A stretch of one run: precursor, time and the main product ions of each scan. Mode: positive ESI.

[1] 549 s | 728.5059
tall, above 20% of base peak at m/z 728.5067.
medium, 5-20% at m/z 725.5049	725.8397	726.1685.
short, below 5% at m/z 117.0928	157.1256	175.1340	186.1276	206.1459	233.1743	389.2575	447.2974	505.3367	563.3851	621.4329	679.4588	724.9722	726.5049	726.8374.

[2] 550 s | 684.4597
tall, above 20% of base peak at m/z 684.4601.
medium, 5-20% at m/z 115.0763	381.3878	645.6320.
short, below 5% at m/z 233.1769	337.1087	338.1154	364.3618	365.1382	366.1418	367.1479	369.2349	382.3924	445.2772	505.3470	563.3840	646.6453	661.4660	661.9603	662.4656	663.6431	681.4415.

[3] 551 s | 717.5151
tall, above 20% of base peak at m/z 115.0768	117.0930	157.1067	157.1216	175.1344	186.1254	233.1762	313.2014	331.2117	371.2416	389.2557	447.2992	448.2975	505.3398	506.3417	563.3842	564.3893	621.4280	622.4240	679.4685.
medium, 5-20% at m/z 99.0817	108.0878.

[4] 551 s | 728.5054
tall, above 20% of base peak at m/z 728.5055.
short, below 5% at m/z 117.0928	157.1031	175.1330	186.1260	389.2536	390.2559	447.2968	505.3397	563.3859	621.4288	679.4843	725.5027	725.8388	726.1707	726.5094	726.8490.

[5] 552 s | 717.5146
tall, above 20% of base peak at m/z 115.0763	117.0920	157.1036	175.1334	186.1255	233.1780	313.2042	331.2138	371.2451	389.2553	390.2578	447.2980	505.3392	506.3451	563.3818	621.4249	679.4698	680.4699.
medium, 5-20% at m/z 99.0810	448.3012	561.3666	564.3868.

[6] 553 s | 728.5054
tall, above 20% of base peak at m/z 728.5046.
short, below 5% at m/z 115.0745	117.0930	157.1063	175.1332	186.1253	233.1770	337.1081	389.2559	447.2998	505.3388	563.3831	621.4244	622.4255	679.4670	725.5015	725.8400	726.1730	726.5089.

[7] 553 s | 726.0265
tall, above 20% of base peak at m/z 99.0826	115.0760	117.0918	157.1053	175.1325	186.1244	233.1729	244.1710	313.2005	331.2168	337.1076	371.2409	389.2559	445.2880	447.2976	448.3021	505.3411	563.3802	621.4243	622.4305	679.4692	724.4716.

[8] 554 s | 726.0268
tall, above 20% of base peak at m/z 108.0853	115.0757	117.0914	157.1095	175.1337	186.1258	233.1769	313.2053	337.1084	371.2387	389.2550	447.2974	467.3167	505.3397	563.3882	621.4291	679.4694	680.4736.
medium, 5-20% at m/z 448.3098	503.3236	622.4203	724.4758.

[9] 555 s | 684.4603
tall, above 20% of base peak at m/z 684.4605.
medium, 5-20% at m/z 337.1100	338.1097	365.1367	366.1427	367.1448	381.3853	382.3890	645.6459	646.6340	681.4648.
short, below 5% at m/z 339.1253	364.3583.

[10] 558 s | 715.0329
tall, above 20% of base peak at m/z 115.0763	713.4817.
medium, 5-20% at m/z 117.0921	156.0983	157.1227	175.1345	233.1767	331.2117	337.1098	371.2449	387.2403	389.2567	445.2830	447.2926	503.3248	505.3396	561.3666	563.3837	621.4219	679.4695.
short, below 5% at m/z 185.1176	329.1995.

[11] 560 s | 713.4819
tall, above 20% of base peak at m/z 713.4824.
medium, 5-20% at m/z 115.0766	117.0934	337.1077	389.2560	505.3372	563.3812.
short, below 5% at m/z 87.0465	99.0807	157.1234	175.1327	233.1780	311.1852	313.2014	387.2378	445.2788	447.2972	503.3275	561.3657	621.4226	679.4636	690.4764.

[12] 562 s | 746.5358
tall, above 20% of base peak at m/z 99.0823	117.0920	157.1047	157.1226	175.1330	186.1255	233.1765	313.2026	331.2141	371.2429	389.2546	447.2965	505.3409	506.3409	563.3823	621.4268	622.4271	679.4641	680.4754	737.5114	738.5110	744.8460.

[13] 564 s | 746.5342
tall, above 20% of base peak at m/z 115.0764	117.0925	157.1056	175.1351	186.1255	233.1764	313.2009	331.2137	389.2552	447.2968	448.3000	505.3400	506.3419	563.3817	564.3876	621.4242	622.4269	679.4655	737.5061.
medium, 5-20% at m/z 371.2452	445.2800	503.3235.

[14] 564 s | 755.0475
tall, above 20% of base peak at m/z 117.0926	157.1036	157.1224	175.1351	233.1772	331.2086	371.2509	387.2424	389.2576	447.2991	448.3014	503.3207	505.3383	506.3396	563.3807	621.4230	622.4269	679.4664	680.4774	737.5156	738.5118.
medium, 5-20% at m/z 313.2025.

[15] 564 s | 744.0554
tall, above 20% of base peak at m/z 115.0766	117.0922	157.1058	157.1235	175.1346	186.1249	233.1767	313.2028	331.2122	371.2456	387.2392	389.2547	445.2772	447.2979	503.3255	505.3416	563.3839	564.3854	621.4230	679.4667	680.4673	737.5087.

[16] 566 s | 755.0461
tall, above 20% of base peak at m/z 115.0740	117.0897	157.1055	175.1343	186.1257	233.1776	313.1978	331.2126	337.1058	371.2470	387.2380	389.2565	429.2865	445.2883	447.2981	505.3342	563.3823	564.3847	621.4225	679.4668	737.5063	738.5071.

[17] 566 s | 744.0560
tall, above 20% of base peak at m/z 115.0766	117.0925	157.1089	157.1231	175.1346	186.1248	233.1751	313.2018	331.2123	387.2370	389.2561	445.2802	447.2958	503.3235	505.3378	561.3615	563.3835	619.4108	621.4244	679.4661	680.4677	737.5014.

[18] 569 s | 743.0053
tall, above 20% of base peak at m/z 115.0760	447.2983	505.3362	743.0045.
medium, 5-20% at m/z 117.0915	157.1246	173.1185	175.1343	186.1263	233.1772	331.2148	387.2377	389.2533	445.2833	503.3265	506.3423	561.3681	563.3798	619.4058	621.4213	679.4664	737.5138.

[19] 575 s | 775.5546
tall, above 20% of base peak at m/z 115.0769	117.0919	157.1045	157.1225	175.1338	186.1249	233.1758	313.2013	331.2124	389.2537	447.2967	448.3023	505.3386	506.3419	563.3800	619.4127	621.4229	622.4276	679.4686	680.4683	737.5099	738.5097.

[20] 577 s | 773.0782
tall, above 20% of base peak at m/z 115.0757	117.0918	157.1052	157.1232	175.1341	186.1253	233.1767	331.2100	389.2554	447.2965	448.2989	503.3242	505.3374	561.3637	563.3832	621.4226	679.4671	680.4691	737.5084.
medium, 5-20% at m/z 387.2392	445.2833	506.3428.

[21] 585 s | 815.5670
tall, above 20% of base peak at m/z 815.5656.
short, below 5% at m/z 117.0910	157.1011	175.1351	186.1247	233.1736	337.1052	389.2548	447.2984	505.3386	506.3376	563.3832	564.3859	621.4235	622.4279	679.4656	680.4823	737.5042	738.5166	795.5509.

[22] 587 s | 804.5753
tall, above 20% of base peak at m/z 115.0767	117.0923	157.1052	157.1225	175.1348	186.1250	233.1774	313.2002	389.2550	445.2823	447.2953	503.3214	505.3390	561.3652	563.3818	564.3839	621.4240	622.4283	679.4641	680.4683	737.5081	795.5511.

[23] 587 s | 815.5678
tall, above 20% of base peak at m/z 815.5674.
short, below 5% at m/z 117.0928	157.1062	175.1333	186.1242	215.1489	331.2127	389.2520	447.2990	505.3409	563.3815	621.4203	622.4266	679.4651	680.4695	737.5092	738.5093	795.5546	813.5787.

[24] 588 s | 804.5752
tall, above 20% of base peak at m/z 99.0819	115.0766	117.0916	157.1049	157.1226	175.1348	186.1244	233.1763	313.2017	331.2115	389.2529	445.2776	447.2963	448.2984	505.3371	561.3665	563.3815	564.3854	621.4244	679.4653	737.5064	795.5483.

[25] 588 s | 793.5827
tall, above 20% of base peak at m/z 87.0457	99.0815	108.0872	115.0758	117.0915	137.1077	157.1225	166.1283	175.1337	233.1766.
medium, 5-20% at m/z 101.0975	118.0938	159.1374	195.1473	204.1561	251.1847	291.2184	309.2286	349.2612	367.2683	425.3158	483.3576.

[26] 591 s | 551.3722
tall, above 20% of base peak at m/z 551.3760.
medium, 5-20% at m/z 174.0733	203.0954	204.0905	209.0304	211.0281	232.1139	251.0581	296.2607	365.1425.
short, below 5% at m/z 249.0662	307.1092	328.1820.

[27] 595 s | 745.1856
tall, above 20% of base peak at m/z 745.1833.
medium, 5-20% at m/z 117.0908	175.1343	679.4698.
short, below 5% at m/z 438.2902	496.8320.

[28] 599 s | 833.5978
tall, above 20% of base peak at m/z 99.0820	115.0757	117.0922	157.1048	175.1337	186.1255	233.1777	389.2549	447.2940	448.3022	503.3234	505.3387	561.3659	563.3811	564.3836	621.4222	622.4288	679.4693	680.4680	737.5060	738.5125	795.5528.

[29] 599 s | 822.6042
tall, above 20% of base peak at m/z 99.0826	108.0871	115.0756	117.0918	137.1074	157.1238	166.1293	175.1345	233.1760.
medium, 5-20% at m/z 87.0456	97.0637	159.1385	173.1183	176.1398	195.1434	204.1538	251.1878	262.2001	291.2185	309.2224	367.2753	425.3127.

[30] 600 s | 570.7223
tall, above 20% of base peak at m/z 570.7213.
medium, 5-20% at m/z 203.0924.
short, below 5% at m/z 134.0412	155.0735	174.0720	175.0710	209.0276	232.1153	233.1107	247.0481	249.0628	261.1342	289.0955	307.1074	329.1780	337.1049	365.1530	389.2501	481.2465	505.3334	563.3765.

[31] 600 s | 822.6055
tall, above 20% of base peak at m/z 87.0455	99.0807	108.0866	115.0759	117.0922	137.1073	157.1230	175.1333	233.1766	367.2729.
medium, 5-20% at m/z 79.0650	97.0660	159.1367	166.1288	176.1354	195.1488	204.1521	234.1795	291.2172	309.2300	349.2624	425.3172.

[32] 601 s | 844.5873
tall, above 20% of base peak at m/z 844.5864.
short, below 5% at m/z 115.0763	117.0924	157.1237	175.1331	186.1236	233.1784	337.1069	387.2360	389.2496	429.2829	447.2955	505.3395	506.3459	563.3770	621.4232	679.4655	680.4672	737.5057	795.5547	842.5793	843.0569.

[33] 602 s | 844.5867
tall, above 20% of base peak at m/z 844.5878.
short, below 5% at m/z 115.0732	117.0921	157.1063	175.1311	186.1253	215.1435	233.1737	331.2084	337.1052	389.2542	447.2972	448.3006	505.3463	506.3446	563.3829	621.4193	679.4647	680.4680	737.5043	795.5558	842.5739.

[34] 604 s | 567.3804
tall, above 20% of base peak at m/z 115.0775	117.0947	155.0776	174.0687	203.0984	204.0897	232.1150	249.0644	261.1353	282.2834	283.2826	299.3014	310.3135	327.3420	371.7434	447.2990	505.3389	564.3823	565.3387.
medium, 5-20% at m/z 389.2524	409.7778.

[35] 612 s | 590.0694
tall, above 20% of base peak at m/z 590.0697.
medium, 5-20% at m/z 174.0714.
short, below 5% at m/z 115.0756	117.0910	155.0812	175.0693	203.0936	209.0325	232.1134	233.1078	249.0586	261.1374	262.1325	307.1063	389.2520	425.1838	447.2983	481.2255	483.2289	505.3396	559.0252	563.3754.

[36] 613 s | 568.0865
tall, above 20% of base peak at m/z 87.0452	99.0827	108.0871	115.0759	117.0918	157.1251	175.1343	233.1756.
medium, 5-20% at m/z 59.0531	79.0675	81.0704	88.0489	100.0864	101.0961	118.0955	137.1053	158.1272	282.2813	291.2175	310.3038	311.3164	367.2760.

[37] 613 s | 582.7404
tall, above 20% of base peak at m/z 117.0913	175.1342	313.2009	331.2124	351.2288	371.2428	380.2476	380.7497	389.2546	409.2702	409.7714	438.2886	447.2950	448.3032	467.3109	467.8141	496.3329	496.8351	505.3385	525.3525	558.0214	563.3871.

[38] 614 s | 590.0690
tall, above 20% of base peak at m/z 590.0681.
short, below 5% at m/z 117.0922	155.0756	174.0721	175.0722	203.0952	204.0886	232.1145	233.1108	234.1102	249.0685	261.1358	331.2115	365.1542	389.2502	409.2736	438.2919	438.7948	447.2996	539.2646	563.3749	588.0601.

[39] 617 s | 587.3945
tall, above 20% of base peak at m/z 174.0739	203.0935	558.0234.
medium, 5-20% at m/z 59.0505	99.0812	117.0904	175.1294	232.1160	233.1117	249.0629	261.1375	389.2545	409.2643	438.7858	447.2959	475.9955	539.2846	559.0272.

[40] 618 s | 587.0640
tall, above 20% of base peak at m/z 174.0736	558.0207.
medium, 5-20% at m/z 99.0817	117.0917	155.0750	175.1335	203.0922	204.0926	232.1152	380.2350	439.2963	447.2888	475.9946	505.3408	559.0242.

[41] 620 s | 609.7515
tall, above 20% of base peak at m/z 609.7505.
short, below 5% at m/z 157.1234	174.0723	233.1129	261.1099	554.8708	563.3588	563.3911.

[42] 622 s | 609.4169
tall, above 20% of base peak at m/z 609.4155.
medium, 5-20% at m/z 174.0715.
short, below 5% at m/z 115.0782	117.0914	175.0690	203.0934	232.1156	249.0618	261.1323	262.1322	438.2854	447.2955	496.3315	505.3495	563.3799.

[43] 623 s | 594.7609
tall, above 20% of base peak at m/z 87.0455	99.0814	108.0864	115.0761	117.0907	137.1077	157.1224	166.1259	175.1340	233.1759	313.1993	389.2507	447.2977	505.3341	563.3829.
medium, 5-20% at m/z 255.1577	291.2172	371.2409	387.2329	429.2828	448.3011	564.3724.

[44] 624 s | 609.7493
tall, above 20% of base peak at m/z 609.7498.
short, below 5% at m/z 115.0759	117.0905	174.0717	175.0716	203.0933	204.0927	232.1155	233.1135	249.0648	313.2039	365.1442	380.2502	389.2542	409.2689	429.2838	438.2932	447.2996	467.8210	505.3375	563.3824	608.0702.

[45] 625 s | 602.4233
tall, above 20% of base peak at m/z 117.0902	175.1322	313.1978	331.2089	351.2264	351.7309	371.2433	380.2482	380.7502	389.2538	409.2720	409.7685	438.2915	438.7914	447.2988	467.3127	467.8160	496.3329	496.8350	505.3360	525.3563	563.3790.

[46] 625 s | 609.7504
tall, above 20% of base peak at m/z 609.7502.
short, below 5% at m/z 99.0820	117.0911	174.0732	175.0717	175.1348	203.0961	232.1136	233.1132	247.0458	251.0605	307.1064	365.1387	389.2543	409.2767	438.2954	447.3002	448.3011	505.3409	525.3522	563.3776.

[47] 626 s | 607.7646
tall, above 20% of base peak at m/z 117.0915	154.0562	155.0771	157.1039	174.0724	175.0684	175.1341	203.0940	204.0898	232.1143	261.1363	380.2488	389.2560	409.2693	438.2853	447.2972	467.3100	496.3353	505.3397	539.2758	563.3851	597.3146.

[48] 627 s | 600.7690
tall, above 20% of base peak at m/z 117.0920	175.1327	313.1985	331.2094	342.2232	351.2255	371.2416	380.2487	389.2535	409.2717	409.7688	429.2853	438.2907	438.7942	447.2969	467.3121	467.8133	496.3314	496.8343	505.3330	525.3519	563.3821.

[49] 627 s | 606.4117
tall, above 20% of base peak at m/z 155.0786	174.0742	175.0698	175.1338	203.0929	204.0920	232.1158	233.1192	261.1354	262.1387	313.2004	351.2265	389.2587	409.2699	409.7691	438.2903	438.7920	447.2906	467.3087	467.8115	505.3383	563.3741.

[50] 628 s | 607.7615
tall, above 20% of base peak at m/z 99.0817	115.0754	117.0917	155.0803	174.0731	203.0939	204.0941	232.1162	249.0655	290.1586	313.1998	331.2094	351.2289	389.2530	409.2749	409.7684	438.2899	447.2938	467.3119	505.3408	539.2850	563.3817.

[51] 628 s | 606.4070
tall, above 20% of base peak at m/z 99.0821	117.0912	155.0794	174.0732	175.1345	203.0938	204.0915	232.1144	233.1133	249.0661	261.1350	371.2443	389.2542	409.2763	438.2967	447.2972	448.2971	467.8159	496.3387	496.8300	505.3402	563.3770.

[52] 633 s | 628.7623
tall, above 20% of base peak at m/z 628.7615.
medium, 5-20% at m/z 203.0920.
short, below 5% at m/z 117.0898	174.0695	175.1364	233.1125	268.8784	286.8785	331.2091	389.2498	505.3395	525.3484	621.4199	626.0355.

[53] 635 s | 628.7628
tall, above 20% of base peak at m/z 628.7625.
short, below 5% at m/z 117.0894	203.0949	232.1125	249.0579	261.1362	286.8805	309.1003	313.1985	380.2463	387.2368	389.2493	423.1886	438.2912	447.2925	503.3278	505.3381	554.3679	563.3795	619.4062	621.4246	626.0345.

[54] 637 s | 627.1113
tall, above 20% of base peak at m/z 624.0377.
medium, 5-20% at m/z 203.0940	447.2947	505.3371	542.0126	623.0339	625.0398.
short, below 5% at m/z 117.0919	155.0792	174.0711	232.1135	389.2513	409.2721	438.2872	563.3873	621.4260.

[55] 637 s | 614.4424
tall, above 20% of base peak at m/z 87.0446	99.0815	108.0869	115.0767	117.0911	137.1072	157.1208	166.1280	175.1338	233.1754	389.2517	447.2956	505.3359	563.3799.
medium, 5-20% at m/z 81.0334	186.1246	215.1537	331.2102	429.2854	445.2772	487.3290	506.3349.

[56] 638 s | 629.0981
tall, above 20% of base peak at m/z 629.0964.
short, below 5% at m/z 117.0913	174.0725	175.1320	203.0905	204.0917	232.1179	313.2007	351.2284	371.2390	380.2491	389.2567	409.2701	409.7719	438.2921	447.2997	467.8038	496.3346	505.3381	563.3851	621.4238	622.4312.

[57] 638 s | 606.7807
tall, above 20% of base peak at m/z 87.0457	99.0814	108.0868	115.0752	117.0917	157.1231	175.1332	233.1759.
medium, 5-20% at m/z 59.0525	88.0492	97.0669	101.0955	118.0941	176.1357	291.2160	309.2296	367.2715.

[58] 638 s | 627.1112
tall, above 20% of base peak at m/z 624.0374.
medium, 5-20% at m/z 174.0729	389.2550	409.2715	438.2913	447.2944	467.3118	505.3372	623.0309	625.0385.
short, below 5% at m/z 117.0910	155.0772	175.1347	186.1243	232.1157	261.1367	380.2455	525.3556	541.0061	542.0142	560.0303	621.4196.

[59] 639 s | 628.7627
tall, above 20% of base peak at m/z 628.7625.
short, below 5% at m/z 117.0913	155.0769	174.0722	175.0677	175.1342	203.0950	204.0914	232.1150	249.0613	380.2514	389.2531	409.2668	438.2886	447.2981	467.3116	467.8101	496.3307	505.3350	525.3495	563.3815	621.4257.

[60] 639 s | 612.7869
tall, above 20% of base peak at m/z 87.0448	99.0820	108.0865	115.0751	117.0923	137.1072	157.1230	166.1288	175.1320	233.1764	331.2127	389.2534	447.2950	505.3365	563.3815.
medium, 5-20% at m/z 81.0319	157.1005	195.1501	313.2036	445.2787	448.2958	506.3345.

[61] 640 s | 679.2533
tall, above 20% of base peak at m/z 337.1062	365.1385	366.1401.
medium, 5-20% at m/z 338.1110	677.4063.
short, below 5% at m/z 288.8791	367.1396.

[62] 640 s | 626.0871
tall, above 20% of base peak at m/z 623.0353.
medium, 5-20% at m/z 541.0122	622.0324	624.0369.

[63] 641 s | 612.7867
tall, above 20% of base peak at m/z 87.0452	99.0814	108.0865	115.0761	117.0916	137.1071	157.1227	166.1279	175.1347	186.1247	195.1485	233.1765	291.2168	331.2133	389.2567	447.2950	448.3001	505.3368	563.3804.
medium, 5-20% at m/z 429.2885	503.3223	506.3457.

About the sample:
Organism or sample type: Homo sapiens
Mass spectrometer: maXis
Preparation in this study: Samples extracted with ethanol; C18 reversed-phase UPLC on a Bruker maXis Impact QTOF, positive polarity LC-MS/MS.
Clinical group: healthy late preterm infant
Method: C18 RP-UPLC maXis Impact positive mode
Material: skin swab
Keywords: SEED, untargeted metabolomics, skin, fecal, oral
